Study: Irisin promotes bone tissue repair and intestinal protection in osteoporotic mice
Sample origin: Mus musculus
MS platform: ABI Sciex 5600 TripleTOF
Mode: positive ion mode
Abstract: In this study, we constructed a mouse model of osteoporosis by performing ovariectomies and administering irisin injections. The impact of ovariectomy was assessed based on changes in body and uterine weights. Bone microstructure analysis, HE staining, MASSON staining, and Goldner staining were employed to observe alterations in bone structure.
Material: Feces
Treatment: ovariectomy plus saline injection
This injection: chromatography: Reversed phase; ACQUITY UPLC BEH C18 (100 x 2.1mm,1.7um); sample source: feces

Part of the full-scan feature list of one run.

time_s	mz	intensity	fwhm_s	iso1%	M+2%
496	317.269	9.2e5	14	-	-
496	90.066	7.6e5	51	-	-
497	508.340	1.7e6	10	31	-
497	112.520	7.5e5	22	-	-
500	303.232	8.5e5	14	-	-
500	90.066	7.8e5	4	-	-
501	421.347	2.7e6	6	36	-
501	287.237	1.3e6	8	-	-
501	84.509	9.2e5	58	-	-
501	87.511	8.7e5	9	-	-
501	361.274	8.5e5	6	-	-
501	441.338	7.8e5	16	-	-
503	426.467	9.8e5	6	-	-
503	90.066	8.4e5	3	-	-
504	370.332	9.5e5	7	-	-
505	90.066	9.6e5	4	-	-
505	235.258	7.0e5	11	-	-
506	218.134	1.3e6	18	-	-
507	313.274	7.0e6	8	22	-
507	413.305	1.2e6	7	28	-
507	814.687	7.4e5	109	-	-
507	281.248	3.0e6	11	19	-
507	225.619	2.9e6	17	32	-
507	206.106	1.4e6	14	24	-
507	427.321	1.1e6	7	33	-
508	383.245	4.3e6	6	40	-
508	382.244	3.3e6	6	52	-
508	197.119	1.9e6	16	33	-
508	140.068	1.3e6	6	-	-
508	496.376	1.0e6	31	-	-
508	423.326	8.3e5	11	-	-
508	188.001	8.3e5	23	-	-
508	560.384	7.2e5	4	63	-
508	161.133	7.2e5	18	-	-
509	217.633	5.3e6	19	-	-
509	226.619	4.4e6	15	24	-
509	374.258	3.5e6	8	43	-
509	205.105	2.1e6	15	27	-
509	247.132	2.0e6	16	38	-
509	551.396	1.6e6	4	78	-
